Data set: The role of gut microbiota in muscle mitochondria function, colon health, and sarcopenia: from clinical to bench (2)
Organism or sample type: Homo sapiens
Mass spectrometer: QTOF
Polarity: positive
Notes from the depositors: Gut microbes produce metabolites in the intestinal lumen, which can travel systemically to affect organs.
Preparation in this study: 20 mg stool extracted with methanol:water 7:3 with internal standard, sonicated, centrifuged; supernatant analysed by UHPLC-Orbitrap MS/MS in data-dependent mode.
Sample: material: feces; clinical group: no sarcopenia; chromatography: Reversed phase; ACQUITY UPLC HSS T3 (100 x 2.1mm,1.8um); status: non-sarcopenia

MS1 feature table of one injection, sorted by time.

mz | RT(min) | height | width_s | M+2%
331.165 | 5.06 | 5.8e2 | 4 | -
281.136 | 5.06 | 2.7e2 | 10 | -
211.133 | 5.06 | 4.4e2 | 10 | -
332.258 | 5.06 | 3.5e2 | 3 | -
355.167 | 5.06 | 3.4e2 | 4 | -
291.195 | 5.06 | 2.8e2 | 7 | -
253.142 | 5.07 | 5.2e2 | 51 | -
387.189 | 5.08 | 1.2e3 | 3 | -
209.106 | 5.08 | 3.9e2 | 2 | -
193.122 | 5.08 | 3.0e2 | 12 | -
210.111 | 5.08 | 3.0e2 | 2 | -
195.138 | 5.09 | 8.7e2 | 17 | -
299.146 | 5.09 | 5.5e2 | 3 | -
293.136 | 5.09 | 3.1e2 | 4 | -
381.310 | 5.10 | 6.0e2 | 3 | -
339.178 | 5.10 | 3.3e2 | 6 | -
265.141 | 5.11 | 5.7e2 | 45 | -
307.189 | 5.11 | 5.6e2 | 12 | -
381.187 | 5.12 | 3.1e2 | 5 | -
114.064 | 5.14 | 1.0e3 | 3 | -
98.070 | 5.14 | 1.0e3 | 3 | -
345.051 | 5.14 | 8.2e2 | 3 | -
70.056 | 5.14 | 2.9e2 | 2 | -
575.187 | 5.15 | 1.1e3 | 3 | -
635.164 | 5.15 | 9.7e2 | 2 | -
577.202 | 5.15 | 4.6e2 | 2 | -
242.130 | 5.15 | 4.4e2 | 2 | -
146.071 | 5.15 | 5.6e2 | 2 | -
259.097 | 5.15 | 5.0e2 | 3 | -
543.296 | 5.16 | 6.9e2 | 5 | -
297.168 | 5.16 | 3.0e2 | 9 | -
331.165 | 5.17 | 5.3e2 | 3 | -
251.125 | 5.17 | 3.6e2 | 17 | -
136.076 | 5.18 | 3.7e2 | 2 | -
157.974 | 5.18 | 3.1e2 | 9 | -
345.096 | 5.19 | 1.3e3 | 3 | -
352.331 | 5.19 | 4.3e2 | 4 | -
577.334 | 5.19 | 4.1e2 | 12 | -
221.115 | 5.19 | 3.8e2 | 8 | -
295.152 | 5.20 | 4.5e2 | 55 | -
293.137 | 5.20 | 3.9e2 | 5 | -
315.120 | 5.20 | 4.9e2 | 3 | -
322.166 | 5.20 | 4.5e2 | 2 | -
102.969 | 5.20 | 2.8e2 | 4 | -
355.165 | 5.21 | 4.6e2 | 3 | -
279.122 | 5.22 | 3.7e2 | 3 | -
299.146 | 5.22 | 3.5e2 | 2 | -
173.961 | 5.22 | 2.5e2 | 4 | -
392.279 | 5.22 | 2.5e2 | 5 | -
113.060 | 5.23 | 3.6e2 | 24 | -
575.320 | 5.23 | 3.5e2 | 3 | -
82.998 | 5.23 | 3.2e2 | 16 | -
199.133 | 5.23 | 2.5e2 | 5 | -
267.158 | 5.24 | 5.7e2 | 62 | -
436.305 | 5.24 | 3.7e2 | 3 | -
337.161 | 5.24 | 3.0e2 | 4 | -
175.028 | 5.24 | 2.6e2 | 4 | -
342.264 | 5.25 | 3.8e2 | 3 | -
193.122 | 5.25 | 3.2e2 | 5 | -
223.133 | 5.25 | 2.7e2 | 5 | -
309.167 | 5.25 | 3.5e2 | 35 | -
80.948 | 5.25 | 2.7e2 | 5 | -
338.968 | 5.26 | 5.3e2 | 33 | -
95.049 | 5.26 | 3.4e2 | 10 | -
381.187 | 5.26 | 2.4e2 | 10 | -
261.101 | 5.27 | 3.5e2 | 13 | -
269.174 | 5.27 | 3.5e2 | 8 | -
269.136 | 5.27 | 2.6e2 | 7 | -
99.044 | 5.27 | 2.4e2 | 3 | -
127.075 | 5.28 | 3.7e2 | 46 | -
329.149 | 5.29 | 5.0e2 | 2 | -
339.178 | 5.29 | 3.6e2 | 7 | -
377.280 | 5.30 | 7.6e2 | 5 | -
343.258 | 5.30 | 6.9e2 | 3 | -
281.136 | 5.30 | 3.5e2 | 4 | -
85.065 | 5.31 | 3.1e2 | 21 | -
277.141 | 5.31 | 2.8e2 | 4 | -
200.165 | 5.32 | 9.6e2 | 11 | -
338.305 | 5.32 | 5.0e2 | 3 | -
291.156 | 5.32 | 3.2e2 | 5 | -
210.112 | 5.33 | 5.5e2 | 2 | -
335.195 | 5.33 | 3.3e2 | 2 | -
230.049 | 5.34 | 6.7e2 | 4 | -
251.163 | 5.34 | 6.4e2 | 36 | -
317.150 | 5.34 | 4.6e2 | 2 | -
301.156 | 5.34 | 3.1e2 | 2 | -
361.071 | 5.35 | 1.2e3 | 3 | -
271.025 | 5.35 | 1.0e3 | 4 | -
249.043 | 5.35 | 6.7e2 | 3 | -
437.058 | 5.35 | 6.1e2 | 2 | -
222.147 | 5.35 | 5.8e2 | 10 | -
211.169 | 5.35 | 4.7e2 | 46 | -
211.013 | 5.35 | 4.2e2 | 3 | -
274.000 | 5.35 | 3.2e2 | 3 | -
347.183 | 5.35 | 5.7e2 | 72 | -
347.011 | 5.35 | 4.9e2 | 4 | -
549.342 | 5.37 | 6.2e2 | 4 | -
95.086 | 5.37 | 5.2e2 | 61 | -
545.311 | 5.38 | 8.2e2 | 4 | -
193.121 | 5.38 | 4.1e2 | 9 | -
296.125 | 5.40 | 3.5e2 | 2 | -
261.102 | 5.40 | 2.8e2 | 3 | -
274.145 | 5.40 | 8.9e2 | 3 | -
216.195 | 5.40 | 7.9e2 | 3 | -
383.204 | 5.40 | 2.9e2 | 6 | -
307.189 | 5.41 | 7.8e2 | 52 | -
427.266 | 5.41 | 4.9e2 | 3 | -
367.209 | 5.42 | 6.5e2 | 19 | -
421.269 | 5.42 | 5.0e2 | 2 | -
99.980 | 5.42 | 4.3e2 | 20 | -
391.209 | 5.42 | 3.1e2 | 14 | -
102.969 | 5.42 | 3.1e2 | 4 | -
281.136 | 5.42 | 3.1e2 | 6 | -
267.195 | 5.44 | 7.6e2 | 56 | -
360.238 | 5.44 | 6.1e2 | 75 | -
301.155 | 5.44 | 4.4e2 | 3 | -
130.159 | 5.45 | 4.7e2 | 25 | -
321.168 | 5.45 | 4.7e2 | 67 | -
379.149 | 5.45 | 3.8e2 | 2 | -
293.173 | 5.45 | 3.7e2 | 5 | -
255.159 | 5.46 | 4.1e2 | 46 | -
80.948 | 5.46 | 2.6e2 | 7 | -
337.161 | 5.47 | 2.6e2 | 7 | -
81.070 | 5.48 | 5.9e2 | 68 | -
240.988 | 5.48 | 3.2e2 | 7 | -
334.295 | 5.49 | 6.2e2 | 4 | -
342.227 | 5.49 | 5.3e2 | 79 | -
427.266 | 5.49 | 2.7e2 | 2 | -
529.889 | 5.50 | 3.4e2 | 8 | -
317.149 | 5.50 | 3.9e2 | 4 | -
353.102 | 5.51 | 4.8e2 | 2 | -
395.290 | 5.55 | 1.1e3 | 4 | -
395.196 | 5.55 | 7.5e2 | 4 | -
95.049 | 5.55 | 3.3e2 | 15 | -
593.324 | 5.55 | 2.5e2 | 7 | -
82.998 | 5.55 | 3.6e2 | 9 | -
269.174 | 5.56 | 3.2e2 | 7 | -
378.248 | 5.58 | 3.6e2 | 48 | -
300.156 | 5.59 | 1.3e3 | 3 | -
241.105 | 5.59 | 5.5e2 | 3 | -
86.097 | 5.59 | 3.5e2 | 3 | -
271.145 | 5.60 | 4.1e2 | 2 | -
247.169 | 5.60 | 4.2e2 | 4 | -
351.214 | 5.63 | 5.1e2 | 18 | -
93.057 | 5.63 | 4.8e2 | 3 | -
130.024 | 5.64 | 1.1e3 | 3 | -
111.000 | 5.64 | 6.5e2 | 3 | -
349.175 | 5.64 | 5.3e2 | 9 | -
369.224 | 5.65 | 4.3e2 | 3 | -
239.164 | 5.65 | 6.2e2 | 48 | -
427.266 | 5.66 | 9.7e2 | 5 | -
279.157 | 5.66 | 6.9e2 | 51 | -
383.203 | 5.66 | 3.8e2 | 14 | -
338.967 | 5.67 | 6.6e2 | 41 | -
157.974 | 5.67 | 3.9e2 | 13 | -
422.180 | 5.68 | 8.2e2 | 3 | -
365.171 | 5.69 | 1.3e3 | 3 | -
319.164 | 5.72 | 4.4e2 | 31 | -
365.315 | 5.72 | 4.2e2 | 3 | -
130.159 | 5.72 | 3.4e2 | 13 | -
204.099 | 5.74 | 1.1e3 | 3 | -
300.217 | 5.74 | 6.3e2 | 58 | -
240.988 | 5.74 | 3.6e2 | 6 | -
205.107 | 5.75 | 6.6e2 | 4 | -
302.162 | 5.75 | 6.2e2 | 5 | -
272.128 | 5.76 | 6.0e2 | 3 | -
460.340 | 5.76 | 5.5e2 | 3 | -
127.075 | 5.76 | 3.7e2 | 17 | -
309.168 | 5.76 | 2.9e2 | 6 | -
85.065 | 5.76 | 2.8e2 | 5 | -
265.179 | 5.77 | 1.1e3 | 49 | -
281.136 | 5.78 | 5.1e2 | 4 | -
99.980 | 5.78 | 3.2e2 | 4 | -
205.143 | 5.78 | 3.1e2 | 5 | -
227.164 | 5.79 | 8.9e2 | 33 | -
209.154 | 5.79 | 7.5e2 | 54 | -
247.169 | 5.79 | 3.2e2 | 10 | -
333.203 | 5.79 | 2.3e2 | 4 | -
317.149 | 5.79 | 3.7e2 | 15 | -
428.246 | 5.80 | 1.1e3 | 3 | -
322.237 | 5.80 | 4.5e2 | 4 | -
295.152 | 5.80 | 2.9e2 | 2 | -
295.021 | 5.81 | 4.7e2 | 2 | -
305.173 | 5.82 | 8.1e2 | 60 | -
496.308 | 5.82 | 5.5e2 | 2 | -
225.148 | 5.82 | 2.7e2 | 5 | -
279.232 | 5.83 | 3.2e2 | 8 | -
382.154 | 5.84 | 9.2e2 | 3 | -
363.155 | 5.84 | 4.0e2 | 2 | -
383.203 | 5.84 | 3.2e2 | 6 | -
207.137 | 5.84 | 3.0e2 | 2 | -
249.146 | 5.84 | 7.4e2 | 54 | -
283.190 | 5.84 | 5.7e2 | 61 | -
325.199 | 5.84 | 5.1e2 | 61 | -
529.889 | 5.84 | 4.0e2 | 22 | -
339.178 | 5.85 | 2.9e2 | 5 | -
85.065 | 5.86 | 2.8e2 | 5 | -
109.101 | 5.87 | 3.7e2 | 6 | -
311.221 | 5.87 | 3.7e2 | 6 | -
187.065 | 5.87 | 2.8e2 | 5 | -
295.227 | 5.88 | 1.3e3 | 24 | -
155.107 | 5.88 | 4.2e2 | 3 | -
231.178 | 5.88 | 2.8e2 | 2 | -
213.148 | 5.89 | 6.2e2 | 14 | -
321.145 | 5.89 | 4.9e2 | 3 | -
369.200 | 5.89 | 4.2e2 | 3 | -
332.171 | 5.92 | 1.2e3 | 3 | -
301.153 | 5.92 | 4.8e2 | 6 | -
240.987 | 5.93 | 2.6e2 | 5 | -
281.173 | 5.94 | 5.8e2 | 62 | -
253.180 | 5.94 | 3.1e2 | 8 | -
383.203 | 5.94 | 3.4e2 | 12 | -
237.148 | 5.96 | 2.7e2 | 3 | -
323.183 | 5.97 | 9.1e2 | 67 | -
214.180 | 5.97 | 3.8e2 | 6 | -
348.289 | 5.98 | 3.5e2 | 4 | -
207.159 | 5.99 | 3.7e2 | 12 | -
353.148 | 5.99 | 3.5e2 | 2 | -
247.169 | 5.99 | 3.4e2 | 8 | -
82.998 | 5.99 | 3.1e2 | 15 | -
187.065 | 5.99 | 2.8e2 | 5 | -
553.395 | 5.99 | 5.4e2 | 3 | -
130.159 | 5.99 | 4.3e2 | 13 | -
594.398 | 6.00 | 5.0e2 | 3 | -
261.101 | 6.00 | 2.9e2 | 4 | -
318.227 | 6.01 | 5.7e2 | 50 | -
225.184 | 6.01 | 4.4e2 | 49 | -
209.117 | 6.01 | 4.2e2 | 2 | -
303.157 | 6.01 | 2.8e2 | 2 | -
361.175 | 6.02 | 1.3e3 | 3 | -
241.144 | 6.02 | 8.3e2 | 3 | -
226.181 | 6.03 | 7.0e2 | 4 | -
273.123 | 6.03 | 6.1e2 | 3 | -
276.180 | 6.03 | 3.6e2 | 2 | -
309.168 | 6.03 | 2.8e2 | 3 | -
295.152 | 6.03 | 2.8e2 | 8 | -
397.228 | 6.04 | 7.6e2 | 3 | -
265.140 | 6.04 | 2.8e2 | 4 | -
346.258 | 6.04 | 2.4e2 | 5 | -
269.105 | 6.05 | 1.1e3 | 3 | -
310.133 | 6.05 | 5.9e2 | 3 | -
291.089 | 6.05 | 5.8e2 | 2 | -
253.141 | 6.05 | 5.1e2 | 4 | -
381.310 | 6.06 | 1.2e3 | 6 | -
275.123 | 6.06 | 9.7e2 | 3 | -
274.144 | 6.06 | 9.4e2 | 3 | -
341.193 | 6.07 | 3.9e2 | 36 | -
378.226 | 6.07 | 3.3e2 | 2 | -
329.149 | 6.08 | 5.9e2 | 3 | -
293.173 | 6.09 | 4.1e2 | 26 | -
714.303 | 6.09 | 9.0e2 | 6 | -
378.247 | 6.09 | 3.0e2 | 3 | -
349.198 | 6.10 | 6.0e2 | 120 | -
223.170 | 6.10 | 5.0e2 | 82 | -
157.974 | 6.10 | 3.4e2 | 9 | -
247.171 | 6.12 | 5.3e2 | 4 | -
385.342 | 6.12 | 5.3e2 | 4 | -
240.988 | 6.12 | 2.8e2 | 5 | -
80.948 | 6.12 | 2.7e2 | 5 | -
716.302 | 6.13 | 3.0e2 | 5 | -
241.179 | 6.14 | 5.1e2 | 39 | -
253.180 | 6.15 | 3.7e2 | 11 | -
187.065 | 6.15 | 3.1e2 | 6 | -
311.221 | 6.15 | 3.0e2 | 9 | -
314.248 | 6.16 | 7.1e2 | 3 | -
298.144 | 6.18 | 1.1e3 | 3 | -
365.316 | 6.18 | 3.5e2 | 2 | -
367.117 | 6.19 | 4.0e2 | 2 | -
306.085 | 6.22 | 3.7e2 | 3 | -
353.229 | 6.22 | 2.7e2 | 3 | -
346.220 | 6.23 | 6.0e2 | 3 | -
271.274 | 6.23 | 5.5e2 | 4 | -
385.114 | 6.23 | 4.5e2 | 5 | -
145.123 | 6.23 | 5.7e2 | 5 | -
287.134 | 6.23 | 3.7e2 | 4 | -
328.248 | 6.26 | 4.7e2 | 18 | -
328.256 | 6.30 | 4.2e2 | 2 | -
260.259 | 6.31 | 4.6e2 | 6 | -
209.154 | 6.33 | 3.2e2 | 3 | -
316.263 | 6.33 | 4.4e2 | 3 | -
130.159 | 6.34 | 4.5e2 | 123 | -
256.263 | 6.35 | 4.6e2 | 8 | -
229.140 | 6.36 | 3.5e2 | 9 | -
227.164 | 6.36 | 3.4e2 | 6 | -
298.144 | 6.38 | 5.6e2 | 3 | -
187.065 | 6.38 | 2.9e2 | 4 | -
318.227 | 6.40 | 3.3e2 | 15 | -
207.158 | 6.40 | 2.5e2 | 3 | -
406.352 | 6.42 | 1.3e3 | 3 | -
107.967 | 6.42 | 4.5e2 | 74 | -
587.285 | 6.43 | 3.7e2 | 6 | -
281.173 | 6.43 | 3.2e2 | 6 | -
611.282 | 6.44 | 6.8e2 | 6 | -
157.974 | 6.44 | 3.3e2 | 9 | -
181.122 | 6.44 | 2.7e2 | 3 | -
290.269 | 6.45 | 5.0e2 | 3 | -
285.123 | 6.45 | 3.6e2 | 5 | -
342.227 | 6.46 | 2.6e2 | 10 | -
109.101 | 6.47 | 2.7e2 | 3 | -
341.193 | 6.47 | 2.4e2 | 3 | -
388.287 | 6.48 | 9.3e2 | 4 | -
241.179 | 6.48 | 5.9e2 | 36 | -
386.290 | 6.50 | 1.0e3 | 4 | -
418.212 | 6.50 | 8.5e2 | 4 | -
227.164 | 6.50 | 2.3e2 | 3 | -
282.279 | 6.51 | 4.6e2 | 3 | -
302.215 | 6.53 | 4.7e2 | 3 | -
207.158 | 6.53 | 2.9e2 | 4 | -
325.199 | 6.53 | 2.7e2 | 6 | -
480.213 | 6.54 | 3.4e2 | 2 | -
99.980 | 6.54 | 2.4e2 | 5 | -
281.172 | 6.55 | 3.5e2 | 4 | -
360.238 | 6.55 | 3.2e2 | 11 | -
229.139 | 6.57 | 3.2e2 | 6 | -
318.279 | 6.58 | 7.4e2 | 2 | -
107.070 | 6.58 | 3.2e2 | 16 | -
343.295 | 6.58 | 8.1e2 | 3 | -
263.162 | 6.59 | 5.4e2 | 44 | -
209.154 | 6.60 | 3.1e2 | 14 | -
222.169 | 6.60 | 2.6e2 | 5 | -
353.229 | 6.62 | 7.3e2 | 17 | -
109.101 | 6.63 | 4.7e2 | 8 | -
266.152 | 6.63 | 4.4e2 | 9 | -
175.148 | 6.63 | 6.8e2 | 7 | -
81.070 | 6.63 | 5.5e2 | 17 | -
95.086 | 6.64 | 7.7e2 | 11 | -
211.170 | 6.64 | 6.8e2 | 10 | -
193.159 | 6.64 | 6.5e2 | 11 | -
360.236 | 6.64 | 3.2e2 | 7 | -
80.948 | 6.64 | 2.8e2 | 3 | -
272.258 | 6.65 | 8.4e2 | 4 | -
254.248 | 6.65 | 5.4e2 | 2 | -
410.289 | 6.65 | 5.3e2 | 3 | -
279.093 | 6.65 | 4.6e2 | 2 | -
267.195 | 6.67 | 3.3e2 | 31 | -
326.247 | 6.68 | 4.6e2 | 2 | -
456.368 | 6.68 | 5.3e2 | 2 | -
158.154 | 6.69 | 6.7e2 | 3 | -
187.064 | 6.69 | 3.0e2 | 8 | -
442.352 | 6.70 | 8.3e2 | 4 | -
441.282 | 6.70 | 8.3e2 | 5 | -
207.159 | 6.70 | 3.1e2 | 8 | -
364.269 | 6.71 | 3.2e2 | 12 | -
328.248 | 6.72 | 9.5e2 | 53 | -
325.199 | 6.72 | 3.3e2 | 9 | -
107.070 | 6.72 | 2.3e2 | 3 | -
321.169 | 6.73 | 5.6e2 | 3 | -
368.280 | 6.74 | 1.2e3 | 4 | -
256.263 | 6.74 | 4.6e2 | 4 | -
383.240 | 6.75 | 4.0e2 | 2 | -
243.098 | 6.75 | 2.6e2 | 8 | -
333.203 | 6.76 | 1.1e3 | 70 | -
283.190 | 6.76 | 4.1e2 | 38 | -
480.211 | 6.76 | 3.8e2 | 2 | -
279.157 | 6.76 | 2.5e2 | 4 | -
388.305 | 6.77 | 5.3e2 | 3 | -
371.363 | 6.77 | 3.9e2 | 2 | -
344.280 | 6.79 | 1.3e3 | 4 | -
316.285 | 6.79 | 6.3e2 | 4 | -
409.255 | 6.80 | 2.8e2 | 3 | -
319.227 | 6.82 | 5.8e2 | 2 | -
359.220 | 6.83 | 7.0e2 | 3 | -
301.216 | 6.84 | 6.5e2 | 3 | -
394.344 | 6.86 | 5.3e2 | 4 | -
109.065 | 6.86 | 4.1e2 | 3 | -
225.148 | 6.87 | 4.0e2 | 2 | -
97.065 | 6.88 | 4.5e2 | 5 | -
591.316 | 6.88 | 3.1e2 | 3 | -
107.070 | 6.89 | 3.2e2 | 11 | -
385.378 | 6.90 | 4.7e2 | 2 | -
295.189 | 6.90 | 2.7e2 | 3 | -
316.285 | 6.91 | 6.0e2 | 4 | -
278.247 | 6.91 | 4.4e2 | 2 | -
301.179 | 6.91 | 4.3e2 | 2 | -
428.276 | 6.92 | 6.3e2 | 2 | -
277.178 | 6.92 | 5.1e2 | 10 | -
655.274 | 6.92 | 4.8e2 | 2 | -
81.070 | 6.92 | 3.3e2 | 5 | -
337.235 | 6.92 | 3.0e2 | 4 | -
368.279 | 6.92 | 2.8e2 | 4 | -
332.295 | 6.93 | 6.4e2 | 4 | -
369.261 | 6.95 | 8.4e2 | 3 | -
304.263 | 6.95 | 5.7e2 | 3 | -
321.169 | 6.95 | 3.0e2 | 5 | -
193.973 | 6.97 | 2.5e2 | 6 | -
360.237 | 6.97 | 2.4e2 | 7 | -
286.274 | 6.97 | 3.7e2 | 2 | -
130.065 | 6.98 | 1.3e3 | 3 | -
277.134 | 6.98 | 8.2e2 | 3 | -
131.073 | 6.98 | 6.6e2 | 3 | -
146.060 | 6.98 | 4.8e2 | 3 | -
164.070 | 6.98 | 4.0e2 | 3 | -
293.129 | 6.98 | 4.0e2 | 2 | -
278.139 | 6.98 | 3.5e2 | 2 | -
275.200 | 6.98 | 2.8e2 | 4 | -
120.081 | 6.99 | 6.6e2 | 3 | -
246.115 | 6.99 | 5.2e2 | 3 | -
347.180 | 6.99 | 2.3e2 | 4 | -
285.076 | 7.02 | 9.7e2 | 4 | -
263.162 | 7.02 | 3.2e2 | 3 | -
